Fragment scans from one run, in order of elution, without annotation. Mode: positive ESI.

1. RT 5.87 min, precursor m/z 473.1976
strong (>30%): 172.952 319.195 337.205 473.199
medium (5-30%): 136.932 154.942 190.963 210.968 228.979 455.187
weak (<5%): 97.952 153.083 212.984 246.990 320.198 369.958 399.161 464.828

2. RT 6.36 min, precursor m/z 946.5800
strong (>30%): 266.284 284.295 438.299
medium (5-30%): 155.011 266.258 267.287 420.287
weak (<5%): 50.982 70.065 84.081 86.097 276.061 346.816 364.261 424.341 766.650 860.057

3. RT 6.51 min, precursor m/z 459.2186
strong (>30%): 154.942 172.952 190.963 441.208 459.215
medium (5-30%): 136.931 146.982 210.968 228.977 313.270
weak (<5%): 192.956 212.984 403.189 417.233 442.205

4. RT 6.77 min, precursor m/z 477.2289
strong (>30%): 154.942 172.952 210.968 228.979 477.229
medium (5-30%): 136.931 190.963 192.958 246.989 341.236 421.204 459.220
weak (<5%): 85.028 212.984 306.315 323.226 324.325 403.190

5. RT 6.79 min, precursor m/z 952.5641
strong (>30%): 443.254 461.264 504.306
medium (5-30%): 120.966 195.003 341.305 462.269 471.249 505.311
weak (<5%): 176.993 335.168 444.258 503.188 703.608

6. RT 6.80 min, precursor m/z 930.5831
strong (>30%): 341.306
medium (5-30%): 62.061 155.011 310.311 342.309 421.271 464.314 482.326
weak (<5%): 57.070 71.086 81.070 85.101 95.086 97.101 109.101 216.063

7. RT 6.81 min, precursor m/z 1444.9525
strong (>30%): 341.306 464.314 482.325
medium (5-30%): 62.061 155.011 310.311
weak (<5%): 152.912 223.855 333.260 342.311 574.604 616.059 706.319 745.198 1331.965 1383.293

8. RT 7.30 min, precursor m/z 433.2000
strong (>30%): 113.000 169.026 359.167
medium (5-30%): 165.000 170.030 357.152 360.170 415.195
weak (<5%): 72.937 81.070 90.948 95.085 105.070 146.989 168.995 175.021 215.052 239.036

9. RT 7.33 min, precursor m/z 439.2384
strong (>30%): 319.194 337.205
medium (5-30%): 89.060 338.210 360.219 393.232
weak (<5%): 100.987 133.086 282.186 320.199

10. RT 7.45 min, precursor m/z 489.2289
strong (>30%): 186.968 204.979 475.211
medium (5-30%): 81.103 168.958 176.881 224.984 242.994 294.360 314.889 339.221 441.407 476.225 489.229

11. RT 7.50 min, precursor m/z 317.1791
strong (>30%): 317.178
medium (5-30%): 57.070 83.097 169.102 184.072

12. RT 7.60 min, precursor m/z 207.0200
strong (>30%): 115.964 133.975
medium (5-30%): 116.972 156.991 165.991 184.002

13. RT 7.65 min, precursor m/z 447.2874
strong (>30%): 155.011 183.042 186.968
medium (5-30%): 98.984 168.958 204.979 433.205
weak (<5%): 95.085 134.981 313.274

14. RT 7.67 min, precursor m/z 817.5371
strong (>30%): 113.000 169.026
medium (5-30%): 184.074
weak (<5%): 57.034 57.071 67.895 69.070 95.085 97.102 109.102 409.276 442.908 525.877

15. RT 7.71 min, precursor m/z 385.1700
strong (>30%): 174.990 189.006 385.168
medium (5-30%): 140.985 143.000 155.000 167.000 169.016 170.995 177.021 185.011 203.021 205.015 209.011 211.026 215.020 223.026 237.042

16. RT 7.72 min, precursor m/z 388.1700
strong (>30%): 176.986 191.001 388.168
medium (5-30%): 132.996 142.980 144.996 156.996 168.996 171.012 172.990 187.006 188.986 192.997 207.012 211.006 213.022 217.017 225.022

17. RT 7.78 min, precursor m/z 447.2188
strong (>30%): 98.984 155.011 183.042 186.968
medium (5-30%): 134.982 168.958 204.979 433.203
weak (<5%): 57.070 95.086 121.101 136.075 165.055 172.952 304.328 313.274 332.182 370.046

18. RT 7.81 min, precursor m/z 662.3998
strong (>30%): 358.160 359.167
medium (5-30%): 55.935 72.937 90.948 131.987 165.972 183.982 221.025 222.034 239.036 340.150
weak (<5%): 51.041 91.054 248.047 426.397 510.236

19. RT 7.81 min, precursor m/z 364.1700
strong (>30%): 132.996 142.980 144.996 156.996 159.011 171.011 176.985 183.011 185.027 187.006 191.001 203.001 205.017 213.022 225.022 227.038 231.033 364.167

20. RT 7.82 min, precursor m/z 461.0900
strong (>30%): 148.998 153.992
medium (5-30%): 57.935 74.938 115.150 140.985 160.850 177.020 272.936 313.274

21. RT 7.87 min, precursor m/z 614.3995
strong (>30%): 334.159
medium (5-30%): 55.935 72.937 90.948 165.971 183.982 237.058 264.081 275.072 277.088 278.096 289.090 295.099 330.128 332.143 335.163
weak (<5%): 131.987 291.104

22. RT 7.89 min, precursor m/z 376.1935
strong (>30%): 335.167
medium (5-30%): 331.136 333.151 334.160 336.170
weak (<5%): 330.165 353.179 376.194

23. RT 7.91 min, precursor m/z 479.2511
strong (>30%): 62.982 156.964 447.224 479.251
medium (5-30%): 124.938 196.995
weak (<5%): 51.073 51.983 124.874 277.719 308.881 409.951

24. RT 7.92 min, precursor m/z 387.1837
strong (>30%): 174.991 189.006 387.183
medium (5-30%): 131.000 140.985 143.001 155.000 157.016 167.000 169.016 170.996 185.011 191.001 199.026 203.021 213.042 215.021 239.058

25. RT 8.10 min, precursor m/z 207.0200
strong (>30%): 115.964 133.975
medium (5-30%): 116.972 156.991 165.991 184.002

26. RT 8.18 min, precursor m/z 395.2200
strong (>30%): 116.972 173.011 174.990 177.006 189.006 313.167 331.178 349.189
medium (5-30%): 116.984 131.000 145.016 158.995 185.011 187.026 191.022 199.026 203.022 209.084

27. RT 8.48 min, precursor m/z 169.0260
strong (>30%): 113.000 117.960 118.968
medium (5-30%): 57.034 86.941 104.952 118.960 119.957 120.965 126.972 127.968 135.970 137.968 169.026
weak (<5%): 59.931 136.971 144.983 158.986

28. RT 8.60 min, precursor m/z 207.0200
strong (>30%): 115.964 133.975
medium (5-30%): 116.972 156.991 165.991 184.002

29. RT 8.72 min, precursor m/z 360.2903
strong (>30%): 360.290
medium (5-30%): 117.960 119.957
weak (<5%): 83.038 135.970

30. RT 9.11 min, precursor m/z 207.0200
strong (>30%): 115.964 133.975
medium (5-30%): 116.972 156.991 165.991 184.002
weak (<5%): 113.964

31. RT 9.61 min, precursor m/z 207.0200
strong (>30%): 115.964 133.975
medium (5-30%): 116.972 165.991 184.002
weak (<5%): 138.980 156.991

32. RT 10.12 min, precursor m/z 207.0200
strong (>30%): 115.964 133.975
medium (5-30%): 116.972 156.991 184.002
weak (<5%): 124.087 165.114 165.991

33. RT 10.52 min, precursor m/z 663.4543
strong (>30%): 383.142 439.204 495.267 551.328
medium (5-30%): 57.070 181.957 290.063 327.079 541.480 607.393
weak (<5%): 104.983 179.865

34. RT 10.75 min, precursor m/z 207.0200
strong (>30%): 115.964 133.975
medium (5-30%): 116.972 165.991 184.002
weak (<5%): 156.991 165.114

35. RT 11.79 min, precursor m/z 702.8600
strong (>30%): 90.977 158.964 226.952
medium (5-30%): 184.074 362.928
weak (<5%): 294.937

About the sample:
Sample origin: Mus musculus
Acquired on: Q Exactive
This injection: extract: methanol-water (1:1); method: reverse phase C18, positive ESI, Q Exactive; material: duodenum
Title: ABX 3D Mouse Plates 1-16
Accession: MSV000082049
